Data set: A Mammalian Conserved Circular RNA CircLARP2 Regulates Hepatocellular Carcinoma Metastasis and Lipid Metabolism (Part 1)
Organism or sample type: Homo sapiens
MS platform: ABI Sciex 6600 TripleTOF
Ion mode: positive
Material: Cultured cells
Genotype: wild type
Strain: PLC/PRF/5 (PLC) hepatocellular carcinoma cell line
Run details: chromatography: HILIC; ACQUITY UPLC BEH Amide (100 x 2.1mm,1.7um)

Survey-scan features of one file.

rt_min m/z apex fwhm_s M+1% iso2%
7.04 511.152 2.9e3 6 - -
7.05 246.154 8.4e3 20 - -
7.05 495.176 6.7e3 5 26 -
7.05 461.123 4.1e3 6 - -
7.05 605.306 4.0e3 7 64 -
7.05 359.202 3.8e3 13 - -
7.05 419.187 3.3e3 6 - -
7.05 717.867 2.9e3 11 88 -
7.07 555.309 2.8e3 7 - -
7.07 999.987 2.4e3 13 110 -
7.08 187.071 8.7e3 4 - -
7.08 531.189 2.6e3 4 - -
7.08 346.169 2.4e3 5 - -
7.09 188.054 1.9e4 6 9 -
7.09 243.036 9.8e3 5 - -
7.09 361.169 8.6e3 6 - -
7.09 142.049 8.1e3 6 - -
7.09 666.995 5.1e3 16 122 -
7.09 76.038 4.6e3 8 - -
7.09 152.032 3.2e3 5 - -
7.09 209.051 2.7e3 6 - -
7.09 333.049 2.7e3 5 - -
7.09 328.111 2.6e3 7 - -
7.09 562.174 2.4e3 5 - -
7.11 546.199 5.1e3 6 26 -
7.11 317.076 4.4e3 5 - -
7.11 373.218 4.3e3 10 - -
7.11 159.075 2.8e3 4 - -
7.12 295.094 9.7e3 7 - -
7.12 267.094 3.5e3 5 - -
7.12 390.186 2.9e3 7 - -
7.12 400.145 2.4e3 35 - -
7.12 685.280 2.4e3 21 - -
7.13 329.190 6.4e3 10 18 -
7.13 355.153 3.1e3 13 - -
7.13 303.176 2.7e3 13 - -
7.15 575.213 1.1e4 4 27 -
7.15 556.315 3.0e3 10 36 -
7.16 250.090 2.5e3 7 - -
7.17 502.171 6.0e3 4 24 -
7.17 560.074 4.9e3 4 - -
7.17 412.111 4.3e3 4 - -
7.17 931.444 4.2e3 6 53 -
7.17 645.349 3.0e3 8 64 -
7.17 407.177 2.8e3 5 - -
7.17 518.146 2.4e3 3 - -
7.19 472.162 1.4e4 4 22 -
7.19 336.006 1.0e4 6 11 22
7.19 479.244 8.1e3 7 26 -
7.19 284.084 7.5e3 4 - -
7.19 219.097 6.7e3 6 - -
7.19 429.158 5.8e3 6 - -
7.19 488.136 4.8e3 4 - -
7.19 289.004 3.6e3 9 - -
7.19 261.153 3.2e3 7 - -
7.19 450.177 3.0e3 4 - -
7.19 582.245 2.7e3 5 39 -
7.19 257.073 2.4e3 7 - -
7.20 267.023 1.5e4 10 9 -
7.20 433.200 9.1e3 5 20 -
7.20 217.081 2.3e3 6 - -
7.21 213.014 7.0e3 19 10 -
7.21 307.099 6.3e3 5 - -
7.21 323.073 3.8e3 4 - -
7.21 245.041 3.2e3 13 - -
7.21 232.139 3.1e3 8 - -
7.23 358.121 3.1e3 5 - -
7.23 517.256 2.8e3 6 44 -
7.24 810.128 4.8e3 5 33 -
7.24 258.663 4.4e3 7 - -
7.24 517.261 3.5e3 6 35 -
7.24 358.206 3.3e3 8 - -
7.24 472.273 3.1e3 8 37 -
7.24 449.231 3.0e3 12 46 -
7.24 605.222 2.5e3 4 - -
7.24 375.220 2.4e3 9 - -
7.25 285.117 2.0e4 7 16 -
7.25 267.107 3.7e3 6 - -
7.25 586.028 3.2e3 3 - -
7.25 373.170 2.7e3 5 - -
7.25 827.385 2.3e3 5 52 -
7.25 382.168 2.3e3 4 - -
7.27 345.104 1.9e4 9 15 -
7.27 686.093 1.5e4 5 26 7
7.27 276.118 1.2e4 8 - -
7.27 221.076 5.5e3 6 - -
7.27 807.396 3.9e3 5 68 -
7.27 580.020 3.5e3 4 - -
7.27 420.162 3.3e3 6 22 -
7.27 286.658 3.2e3 7 32 -
7.27 368.154 2.7e3 5 - -
7.28 250.093 1.6e4 4 - -
7.28 235.091 1.1e4 14 16 -
7.28 638.087 5.6e3 4 30 -
7.28 365.135 4.2e3 5 32 -
7.28 662.051 3.9e3 5 - -
7.28 305.145 3.6e3 4 - -
7.28 367.059 3.2e3 6 - -
7.28 516.314 3.1e3 8 39 -
7.28 784.061 2.7e3 3 - -
